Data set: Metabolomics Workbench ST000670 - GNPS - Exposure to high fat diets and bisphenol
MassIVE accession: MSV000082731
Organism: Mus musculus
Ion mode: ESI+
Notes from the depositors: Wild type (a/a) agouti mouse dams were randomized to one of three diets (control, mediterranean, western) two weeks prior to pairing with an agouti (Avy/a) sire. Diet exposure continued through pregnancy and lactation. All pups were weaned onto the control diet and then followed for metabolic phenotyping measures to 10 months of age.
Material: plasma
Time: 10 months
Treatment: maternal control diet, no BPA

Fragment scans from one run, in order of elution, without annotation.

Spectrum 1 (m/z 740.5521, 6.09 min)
184.073 529
185.076 38
599.503 726
729.587 73
730.592 962
740.548 999

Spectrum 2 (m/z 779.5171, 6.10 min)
146.980 104
184.072 346
463.216 41
478.322 41
573.487 211
574.491 72
595.467 999
596.473 304
599.504 163
623.503 433
719.462 970
720.463 341
729.585 111
730.593 84
740.513 36
740.542 82
751.567 144
752.580 32
754.550 67
755.537 46
764.526 486
764.581 69

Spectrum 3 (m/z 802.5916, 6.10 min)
184.073 221
219.174 41
220.176 19
573.491 14
574.491 11
595.463 65
595.492 10
596.472 67
619.466 15
623.505 29
719.461 62
720.464 54
743.449 22
744.554 38
764.528 24
778.532 313
779.537 489
780.568 22
782.576 16
800.019 13
802.592 999

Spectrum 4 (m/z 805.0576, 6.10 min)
146.982 23
184.073 405
219.174 36
595.471 28
596.472 35
599.505 40
619.468 37
621.488 92
622.487 90
744.549 53
745.469 59
745.506 21
746.477 102
778.536 158
779.537 207
779.615 40
782.566 42
802.540 228
802.594 999

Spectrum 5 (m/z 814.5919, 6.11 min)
184.073 648
503.333 27
600.504 25
621.483 95
622.487 104
631.514 28
673.512 80
745.474 62
746.481 151
756.551 887
778.532 68
778.587 25
779.540 88
782.558 35
782.598 22
802.594 448
804.551 419
804.596 35
804.628 23
805.554 999
805.614 289
806.566 952

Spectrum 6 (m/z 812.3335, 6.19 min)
184.073 325
185.076 108
186.078 62
627.535 54
808.583 21
809.577 999

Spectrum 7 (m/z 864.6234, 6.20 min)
184.073 136
806.567 999
809.585 21
812.592 167
864.620 173

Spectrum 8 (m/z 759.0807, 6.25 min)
86.098 33
125.000 82
184.073 999
184.961 45
185.075 141
496.339 23
756.140 35
757.141 50

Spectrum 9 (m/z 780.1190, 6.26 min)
124.999 61
184.073 999
185.076 145
721.478 29
758.565 266
759.572 579
760.574 126

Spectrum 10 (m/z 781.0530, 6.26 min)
146.982 42
184.073 801
185.076 91
186.079 21
496.346 22
575.510 27
576.500 33
597.485 172
598.484 74
621.486 29
721.475 202
722.472 62
745.479 27
758.568 549
759.569 999
760.575 388
761.581 99
762.586 30

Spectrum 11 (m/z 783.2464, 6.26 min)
86.097 29
125.000 65
184.073 999
184.961 45
185.076 248
781.062 112

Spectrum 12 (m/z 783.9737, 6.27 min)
125.000 47
184.073 999
185.076 233
186.077 24
781.059 36

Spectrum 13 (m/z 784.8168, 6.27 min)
125.000 33
184.073 999
185.076 361
186.078 139
782.060 61

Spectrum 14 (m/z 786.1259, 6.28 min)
125.000 28
184.073 999
185.076 412
186.077 345
187.080 44
784.580 30

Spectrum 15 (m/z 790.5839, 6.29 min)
184.072 376
185.075 67
186.077 55
649.515 68
758.569 36
782.566 999
785.575 635
786.579 830
790.579 155

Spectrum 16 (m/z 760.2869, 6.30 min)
125.000 41
184.073 999
185.076 356
186.078 155
758.140 78
758.568 79

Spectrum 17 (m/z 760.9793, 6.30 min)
125.000 34
184.073 999
185.077 300
186.078 124
758.141 25

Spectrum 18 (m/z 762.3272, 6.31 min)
124.999 32
184.073 999
185.076 388
186.077 329
187.081 63
760.143 25
760.576 615

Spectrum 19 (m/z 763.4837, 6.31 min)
184.073 999
185.076 578
186.077 664
187.082 177
188.081 48
760.121 39
760.181 35
760.568 128
761.572 546

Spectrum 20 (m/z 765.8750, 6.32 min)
184.073 50
185.076 23
186.076 25
579.534 273
580.536 547
581.534 34
623.501 85
624.506 999
625.509 141
748.543 34
761.581 24
762.581 260
763.584 535

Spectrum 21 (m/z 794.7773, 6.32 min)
184.073 336
185.074 22
579.534 325
580.536 412
581.548 53
623.500 79
624.506 999
625.509 147
748.548 31
758.568 124
759.565 33
762.580 46
763.578 136
765.530 792
766.532 108
766.567 39
780.551 96
780.578 20
781.557 63
783.567 34
784.580 24

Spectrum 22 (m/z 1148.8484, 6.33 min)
184.073 177
580.535 54
624.499 124
721.468 33
756.138 20
758.568 999
759.571 170
760.572 59
763.575 27
765.521 61
780.552 400
781.552 225
782.566 380
783.581 39
784.583 22
794.577 342
808.586 51
809.570 24
830.569 67
831.560 24

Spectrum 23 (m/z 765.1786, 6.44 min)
313.274 106
579.534 129
580.537 534
599.500 999
623.501 23
624.506 149
740.522 385

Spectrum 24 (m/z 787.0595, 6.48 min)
125.000 30
184.074 999
185.077 282
186.078 129
579.534 42
764.541 22

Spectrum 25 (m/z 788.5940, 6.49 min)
184.073 184
185.076 75
186.078 55
187.080 10
786.067 5
786.591 141
788.598 999

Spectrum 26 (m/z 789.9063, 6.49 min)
184.073 999
185.076 127
186.078 143
187.080 44
550.325 40
649.518 225
786.591 47
787.588 79
788.042 22

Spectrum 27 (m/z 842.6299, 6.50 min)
184.073 364
649.518 66
784.583 877
790.572 999
842.627 484

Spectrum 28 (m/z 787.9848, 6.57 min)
125.000 30
184.073 999
185.076 300
186.078 213
187.081 31
339.288 29
625.518 208
766.571 713
785.062 20

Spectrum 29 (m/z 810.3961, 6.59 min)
125.000 40
184.073 999
184.961 22
185.076 287
186.078 117
797.589 32
808.000 119

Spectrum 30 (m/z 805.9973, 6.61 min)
184.073 999
623.498 63
651.536 20
747.491 67
784.584 147
785.588 117
786.593 45
792.589 899
803.984 27

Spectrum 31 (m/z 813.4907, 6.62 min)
124.999 42
184.073 999
185.076 148
186.077 110
496.339 21
808.583 796

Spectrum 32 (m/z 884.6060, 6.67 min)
125.000 21
184.074 709
772.583 999
884.616 750

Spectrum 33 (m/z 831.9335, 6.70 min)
184.073 320
649.515 42
760.584 131
773.504 46
773.589 32
810.593 28
818.605 999

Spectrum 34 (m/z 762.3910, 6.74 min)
125.000 44
184.074 999
185.077 376
186.078 181
760.152 85
760.586 57

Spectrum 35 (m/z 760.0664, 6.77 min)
86.098 44
125.000 104
184.073 999
184.850 38
184.863 68
184.959 105
185.065 100
185.167 85
478.328 26
496.338 88
504.344 37
577.517 39
758.149 235

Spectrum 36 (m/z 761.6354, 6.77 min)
86.098 37
125.000 91
184.073 999
184.850 26
184.863 48
184.959 78
185.075 338
186.917 21
496.339 29
497.342 37
578.518 24
759.150 193

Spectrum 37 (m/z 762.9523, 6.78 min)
125.000 40
184.073 999
185.076 342
186.078 134
760.146 43

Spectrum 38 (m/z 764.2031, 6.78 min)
125.000 37
184.073 999
185.076 371
186.077 297
187.080 47
579.532 88
762.589 462

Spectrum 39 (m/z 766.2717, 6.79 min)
184.072 265
185.076 80
186.077 77
579.532 37
625.516 399
763.591 410
764.594 999

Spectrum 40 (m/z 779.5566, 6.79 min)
184.073 93
478.323 95
504.346 122
505.350 24
577.522 30
581.550 23
625.518 578
760.581 33
763.600 133
764.600 261
766.561 999
779.559 44

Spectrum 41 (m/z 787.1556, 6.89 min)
86.098 39
125.000 91
184.074 999
184.851 25
184.961 55
185.076 226
524.371 25
784.080 33
785.082 103

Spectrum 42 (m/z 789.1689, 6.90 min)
125.000 31
184.074 999
185.077 269
186.078 130
787.604 107

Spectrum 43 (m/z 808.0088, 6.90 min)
184.073 955
185.077 140
186.077 63
603.536 22
625.517 98
749.508 95
786.601 470
787.605 731
788.607 679
789.608 999

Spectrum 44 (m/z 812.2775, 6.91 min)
125.000 33
184.073 999
185.076 315
186.078 106
808.584 23
810.001 67

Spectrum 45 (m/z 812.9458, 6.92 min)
125.000 35
184.074 999
185.076 313
186.078 118
810.003 57

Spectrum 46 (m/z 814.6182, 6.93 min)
184.073 160
185.077 58
186.077 45
187.081 7
812.607 117
814.616 999

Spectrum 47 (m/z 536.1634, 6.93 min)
147.065 46
149.046 56
167.055 171
225.042 47
239.094 83
281.052 134
283.025 26
299.061 999
326.975 34
344.976 174
359.027 90
415.038 186
503.106 354
519.138 289
536.163 782

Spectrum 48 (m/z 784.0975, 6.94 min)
124.996 29
167.056 88
184.073 999
185.074 79
223.064 21
239.094 66
297.077 22
299.060 722
344.979 127
359.024 64
359.046 50
415.037 166
433.044 31
503.108 189
519.140 124
536.164 359

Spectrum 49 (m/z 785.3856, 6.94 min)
125.000 20
184.073 999
185.077 57
299.060 60
503.106 46
536.160 91
783.576 78

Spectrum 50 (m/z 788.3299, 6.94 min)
125.000 42
184.073 999
185.076 376
186.078 156
785.582 29
786.080 92
786.599 38

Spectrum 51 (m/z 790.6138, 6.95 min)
184.073 163
185.076 67
186.077 60
187.080 12
788.078 7
790.613 999

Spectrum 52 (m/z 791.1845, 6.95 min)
184.073 999
185.076 443
186.078 501
187.080 121
629.594 45
789.610 277

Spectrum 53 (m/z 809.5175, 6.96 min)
146.981 23
184.073 999
185.077 47
604.540 34
625.516 38
626.518 115
749.515 36
750.513 145
773.515 22
786.601 184
787.606 43
790.613 300
791.616 269
806.992 21

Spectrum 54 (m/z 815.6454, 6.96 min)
184.072 500
185.076 96
186.076 77
626.520 68
750.512 71
786.600 69
787.598 23
808.580 65
809.586 999
809.645 204
810.601 429

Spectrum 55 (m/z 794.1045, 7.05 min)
125.000 39
184.073 999
367.321 21
524.370 45
653.550 324
786.597 673

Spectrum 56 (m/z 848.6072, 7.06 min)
184.073 336
836.615 575
848.616 999

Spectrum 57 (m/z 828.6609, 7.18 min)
184.073 307
185.076 46
747.607 999

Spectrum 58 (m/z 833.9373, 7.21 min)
125.000 29
184.074 903
524.372 28
629.549 26
651.532 22
775.522 30
812.616 999
813.622 107
814.621 33

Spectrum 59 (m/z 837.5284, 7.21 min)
125.000 44
184.074 999
184.961 26
185.077 237
834.939 128

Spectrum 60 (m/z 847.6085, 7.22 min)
125.000 23
184.074 594
185.076 116
836.622 36
837.620 999
